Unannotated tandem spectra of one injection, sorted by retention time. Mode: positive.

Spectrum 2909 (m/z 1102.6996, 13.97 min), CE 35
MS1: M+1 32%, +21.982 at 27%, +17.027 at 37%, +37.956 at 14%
strong (>30%): 665.3053 666.3159 1084.4862
medium (5-30%): 485.2644 486.2643 608.2983 647.2312 648.2495 892.5905 1044.2312

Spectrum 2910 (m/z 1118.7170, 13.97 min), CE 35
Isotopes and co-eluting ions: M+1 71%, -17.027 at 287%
strong (>30%): 324.3499 747.1547 794.2495
medium (5-30%): 472.5237

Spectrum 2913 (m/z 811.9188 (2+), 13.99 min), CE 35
strong (>30%): 680.9202 736.6315 737.4599
medium (5-30%): 667.0090 680.1506 723.4288 789.0064 794.1442 1165.6831 1166.5349

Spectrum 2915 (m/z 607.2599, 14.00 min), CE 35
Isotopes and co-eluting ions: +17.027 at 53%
strong (>30%): 395.2247
medium (5-30%): 363.1996 396.2482
weak (<5%): 575.3644

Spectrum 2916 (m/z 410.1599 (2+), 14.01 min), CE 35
strong (>30%): 296.2253 345.6668 396.1783 722.2800
medium (5-30%): 331.7147 387.0841 396.8631 401.3050 603.2090 723.3626

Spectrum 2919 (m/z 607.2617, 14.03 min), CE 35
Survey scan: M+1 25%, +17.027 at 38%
strong (>30%): 395.2170
medium (5-30%): 363.2819 396.3773
weak (<5%): 265.2378

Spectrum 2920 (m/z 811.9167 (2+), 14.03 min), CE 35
strong (>30%): 680.3007 681.0431 736.8006 737.5140
medium (5-30%): 666.8272 723.5605 788.9886 794.2943 1165.4958 1166.5205

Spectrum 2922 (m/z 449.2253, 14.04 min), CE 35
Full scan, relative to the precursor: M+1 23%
strong (>30%): 246.0929
medium (5-30%): 200.2385 204.2133 212.1729 228.1145 229.1453 431.1030
weak (<5%): 166.2081 187.1947 221.0897

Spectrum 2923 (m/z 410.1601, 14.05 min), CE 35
strong (>30%): 248.1421 296.1942 341.9296 345.6639 396.2408 401.3714
medium (5-30%): 217.1497 346.3240 385.2899 387.2514

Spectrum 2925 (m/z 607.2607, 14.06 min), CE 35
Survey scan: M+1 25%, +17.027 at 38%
strong (>30%): 395.2059
medium (5-30%): 363.2570 396.3148
weak (<5%): 265.1734

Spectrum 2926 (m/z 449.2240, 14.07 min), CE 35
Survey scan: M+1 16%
strong (>30%): 246.1373
medium (5-30%): 200.0568 204.0413 212.1237 228.1872 229.0588 431.0718
weak (<5%): 166.0601 187.1570 329.2729

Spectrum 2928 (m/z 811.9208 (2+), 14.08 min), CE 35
strong (>30%): 680.9296 736.6616 737.3223
medium (5-30%): 666.9805 680.2078 723.4901 737.9897 788.9849 1165.6470 1166.5526

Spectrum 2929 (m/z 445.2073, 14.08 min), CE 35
strong (>30%): 283.1005 319.2273 324.0630 363.3549 365.1189 403.9961 427.0344
medium (5-30%): 399.2351 422.9678 428.9545

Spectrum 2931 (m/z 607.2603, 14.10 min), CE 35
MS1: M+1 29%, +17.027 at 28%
strong (>30%): 395.2418
medium (5-30%): 363.2469 396.2948
weak (<5%): 575.3967

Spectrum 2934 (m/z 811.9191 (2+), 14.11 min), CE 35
strong (>30%): 680.7111 736.8160 737.5065
medium (5-30%): 667.0177 679.8799 723.3776 789.0386 794.0499 1165.4309 1166.4928

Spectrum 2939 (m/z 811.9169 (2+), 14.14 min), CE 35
strong (>30%): 680.9247 737.1760
medium (5-30%): 666.9344 680.1871 723.4012 737.9937 788.9246 1165.5513 1166.5027 1223.5281

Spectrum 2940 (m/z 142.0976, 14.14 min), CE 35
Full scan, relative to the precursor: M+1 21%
strong (>30%): 98.0104
medium (5-30%): 60.0763 114.0547 124.1329
weak (<5%): 101.1142

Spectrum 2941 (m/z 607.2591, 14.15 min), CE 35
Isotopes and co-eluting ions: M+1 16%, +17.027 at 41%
strong (>30%): 395.2079
medium (5-30%): 363.2203 396.3004
weak (<5%): 575.2791

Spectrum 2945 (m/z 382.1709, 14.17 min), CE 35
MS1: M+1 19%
strong (>30%): 220.1377 313.9487
weak (<5%): 202.1856 313.0939

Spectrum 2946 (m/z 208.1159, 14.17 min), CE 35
strong (>30%): 138.1090 146.1459 149.0773 152.1592 166.9981 184.8274 190.1469
medium (5-30%): 134.0966 162.0737 166.1142

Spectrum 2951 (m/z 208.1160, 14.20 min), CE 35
strong (>30%): 134.1708 138.1029 146.1311 149.1059 151.1387 152.1375 167.0405 190.1772
medium (5-30%): 133.1136 199.0578

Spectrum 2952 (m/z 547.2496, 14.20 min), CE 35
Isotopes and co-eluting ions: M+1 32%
strong (>30%): 220.1228 381.8995
medium (5-30%): 222.2382 293.2264 309.2328 367.2236 498.3589 529.3139
weak (<5%): 500.9918 533.7662

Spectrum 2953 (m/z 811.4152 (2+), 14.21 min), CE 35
strong (>30%): 680.4509 736.9832
medium (5-30%): 666.3807 679.7114 722.8432 736.3105 788.3261 793.6510 1164.5040 1165.5500

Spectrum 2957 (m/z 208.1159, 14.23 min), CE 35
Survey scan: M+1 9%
strong (>30%): 134.1604 138.0897 146.1102 152.1834 164.1295 167.1143 184.7797 190.1234
medium (5-30%): 89.1171 166.2070

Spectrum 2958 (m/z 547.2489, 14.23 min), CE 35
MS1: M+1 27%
strong (>30%): 220.2050 382.1035
medium (5-30%): 293.2800 367.2355 381.4645 498.2203 501.1203 533.2855 534.0197 535.6130

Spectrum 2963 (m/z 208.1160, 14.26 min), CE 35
strong (>30%): 138.0754 146.1202 151.1290 152.1789 167.0247 190.1486
medium (5-30%): 134.1277 149.1340 150.1385 185.0041

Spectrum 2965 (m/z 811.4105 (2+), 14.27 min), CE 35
strong (>30%): 680.2300 736.7518 737.4816
medium (5-30%): 666.3130 681.0176 722.9080 788.3843 793.6302 1164.4346 1165.5420

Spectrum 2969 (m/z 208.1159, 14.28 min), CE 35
strong (>30%): 134.1320 138.1499 149.1356 152.1059 162.1099 167.0216 184.9627 190.1398
medium (5-30%): 150.0130 163.1404

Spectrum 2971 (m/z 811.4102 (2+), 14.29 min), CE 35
strong (>30%): 680.2384 736.7200 737.4340
medium (5-30%): 666.4052 681.0546 722.8981 728.1446 788.5678 1164.5300 1165.5177

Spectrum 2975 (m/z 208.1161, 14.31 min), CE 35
strong (>30%): 138.1445 151.1026 152.1138 166.0836 167.0672 185.0367 190.1239
medium (5-30%): 89.0437 133.0589 134.1688

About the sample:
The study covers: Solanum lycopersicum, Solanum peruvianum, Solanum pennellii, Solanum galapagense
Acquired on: LTQ-FT (Thermo Fisher Scientific)
This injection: organism: Solanum peruvianum; cultivar: LA0372; tissue: fruit
Dataset: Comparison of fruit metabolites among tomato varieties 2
